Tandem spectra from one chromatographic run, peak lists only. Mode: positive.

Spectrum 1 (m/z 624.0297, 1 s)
mz,intensity
393.9694,3
455.9862,4
477.9879,5
540.0045,11
558.0146,4
622.0280,100

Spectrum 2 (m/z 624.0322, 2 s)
mz,intensity
477.9887,5
540.0038,12
558.0156,4
622.0282,100

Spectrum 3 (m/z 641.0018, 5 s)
mz,intensity
105.9877,32
274.9326,46
297.8750,32
397.9471,32
410.8498,35
417.9641,48
439.9112,32
446.8930,31
486.3719,36
540.0004,61
563.0130,32
573.0783,31
602.0200,100
603.0225,40

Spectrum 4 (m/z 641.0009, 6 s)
mz,intensity
246.9879,29
308.1184,27
348.9258,32
410.0594,31
410.4504,33
429.2239,36
435.9669,27
448.8260,43
564.0380,27
585.9562,32
602.0191,100
603.0186,38
622.0369,45
637.9395,29

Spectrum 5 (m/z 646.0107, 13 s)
mz,intensity
195.0593,10
227.8833,10
297.8646,11
438.9349,10
453.9678,10
466.7309,10
485.9725,8
516.8162,10
549.0004,9
553.5283,11
564.1609,9
575.7684,9
644.0023,100
644.3137,10

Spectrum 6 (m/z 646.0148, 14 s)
mz,intensity
90.9784,9
214.9185,9
323.9575,9
344.8693,9
423.0126,10
444.0789,11
457.9676,10
473.3372,10
489.3174,9
501.8333,10
536.5839,10
567.1246,9
570.8512,8
644.0082,100

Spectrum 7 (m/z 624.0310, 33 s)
mz,intensity
475.9921,3
477.9880,4
540.0037,11
558.0141,4
622.0279,100

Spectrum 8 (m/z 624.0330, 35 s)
mz,intensity
477.9859,4
540.0051,11
558.0144,3
622.0280,100

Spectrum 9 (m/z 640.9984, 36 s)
mz,intensity
219.9706,32
300.9917,32
343.9179,31
384.9846,27
391.8998,33
423.4259,28
437.3811,28
487.7994,30
494.8577,28
517.9966,40
582.0024,27
582.0344,52
602.0146,100
603.0216,46

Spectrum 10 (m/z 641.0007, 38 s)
mz,intensity
184.9456,29
238.9966,25
254.9837,32
287.9469,26
291.9452,25
347.4219,33
367.9089,25
458.7509,25
473.9563,25
485.7181,29
487.1667,25
542.0048,39
590.4114,35
602.0069,100

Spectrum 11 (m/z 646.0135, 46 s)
mz,intensity
134.9969,11
155.0725,11
246.9754,12
255.9953,11
289.1701,10
300.9812,10
353.8654,10
358.3910,11
360.9085,10
404.8650,9
435.7883,10
438.9099,10
489.5635,11
644.0068,100

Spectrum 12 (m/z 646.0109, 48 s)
mz,intensity
303.9094,8
329.0746,8
347.2105,10
362.9645,11
392.4713,7
415.7008,7
448.8514,7
488.4149,7
490.9384,7
506.3773,7
536.0810,8
622.0267,10
644.0076,100
646.0150,9

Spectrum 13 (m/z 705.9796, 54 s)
mz,intensity
327.9527,16
342.0969,14
349.9601,13
394.9155,13
397.8236,18
547.9236,15
565.5988,14
597.8100,14
602.0136,19
603.5304,18
622.0251,41
644.0048,100
645.0129,22
705.9811,32

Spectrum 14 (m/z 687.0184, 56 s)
mz,intensity
319.9967,15
349.0038,19
377.0208,24
476.3594,17
477.9917,22
540.0015,32
602.0063,47
622.0274,100
623.0254,60
624.0156,17
644.0036,19
649.9931,17
657.9948,27
678.9937,16

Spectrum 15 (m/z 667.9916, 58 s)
mz,intensity
174.9983,4
232.9342,4
252.9601,4
292.9287,4
309.9272,4
410.9303,4
455.8184,4
533.1634,4
540.0128,10
541.0078,5
610.7784,4
622.0263,100
623.0302,16
624.0270,7

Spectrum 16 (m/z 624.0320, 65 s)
mz,intensity
477.9883,5
540.0049,12
558.0145,4
622.0281,100

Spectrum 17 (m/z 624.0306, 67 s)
mz,intensity
477.9878,5
540.0051,12
558.0137,4
622.0281,100

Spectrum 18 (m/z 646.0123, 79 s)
mz,intensity
135.1102,8
239.9173,9
272.9199,9
295.0136,9
339.9358,7
387.1234,9
410.2689,8
421.5071,7
434.2108,8
538.0364,8
582.0220,8
597.9597,8
626.3351,10
644.0052,100

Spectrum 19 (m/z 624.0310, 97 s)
mz,intensity
477.9889,5
540.0036,10
558.0152,4
622.0284,100

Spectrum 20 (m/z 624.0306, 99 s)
mz,intensity
477.9881,5
540.0038,11
558.0139,5
622.0276,100

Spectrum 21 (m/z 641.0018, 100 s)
mz,intensity
224.8350,29
241.0129,34
258.9844,44
277.0022,40
293.1774,29
400.9979,32
414.0427,46
416.9514,36
447.0064,31
480.5124,32
506.7537,37
509.8090,35
602.0222,100
603.0161,32

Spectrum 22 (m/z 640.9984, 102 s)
mz,intensity
180.0123,23
254.8851,18
337.9938,20
340.9861,24
364.8551,21
396.9510,19
435.9710,34
471.5112,19
520.0032,22
530.8911,23
582.0101,36
597.9695,22
602.0192,100
603.0192,21

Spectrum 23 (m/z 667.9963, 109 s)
mz,intensity
236.9579,8
248.9781,9
291.9349,7
346.3729,10
376.7929,8
415.9686,15
427.2676,7
440.9553,8
540.0079,18
558.0070,9
602.0304,9
622.0252,100
622.2087,7
623.0215,16

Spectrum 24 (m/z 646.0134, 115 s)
mz,intensity
210.9904,8
248.9781,10
277.9537,10
305.0380,8
323.0157,9
339.2134,9
353.3601,10
366.0993,8
419.0225,9
426.4740,8
439.0891,9
472.4452,8
622.0181,9
644.0088,100

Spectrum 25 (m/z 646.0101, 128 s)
mz,intensity
135.0130,9
356.7953,10
381.9407,10
390.3961,11
430.8499,9
439.9862,9
451.8585,10
457.9582,9
460.9336,9
525.4073,17
538.1380,9
608.2332,9
622.0322,12
644.0112,100

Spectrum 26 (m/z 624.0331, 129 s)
mz,intensity
477.9876,6
540.0054,13
558.0165,4
622.0282,100

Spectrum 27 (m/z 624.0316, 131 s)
mz,intensity
393.9691,3
475.9921,3
477.9879,5
540.0048,12
558.0145,5
622.0286,100

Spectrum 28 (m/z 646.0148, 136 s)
mz,intensity
229.9551,9
252.9350,9
301.7485,9
302.9701,10
335.1535,9
374.3903,9
421.9204,9
434.9000,9
434.9457,8
440.3958,13
497.4780,9
535.2799,9
575.0906,9
644.0059,100

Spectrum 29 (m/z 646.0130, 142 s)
mz,intensity
234.9221,8
259.0070,7
275.9534,7
359.2584,7
376.9632,7
415.9283,9
417.0128,9
431.4082,8
454.4220,8
473.2332,9
483.5015,8
521.5141,8
622.0238,10
644.0056,100

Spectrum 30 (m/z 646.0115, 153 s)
mz,intensity
108.9068,11
294.9762,7
341.9793,7
367.4144,7
377.0095,8
383.9622,7
385.9420,7
396.8799,7
423.8110,7
457.7967,7
474.5588,7
562.9706,7
622.0201,9
644.0096,100

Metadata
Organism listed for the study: Mus musculus
MS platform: maXis
Preparation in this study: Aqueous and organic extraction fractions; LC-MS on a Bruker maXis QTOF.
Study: Mouse dataset
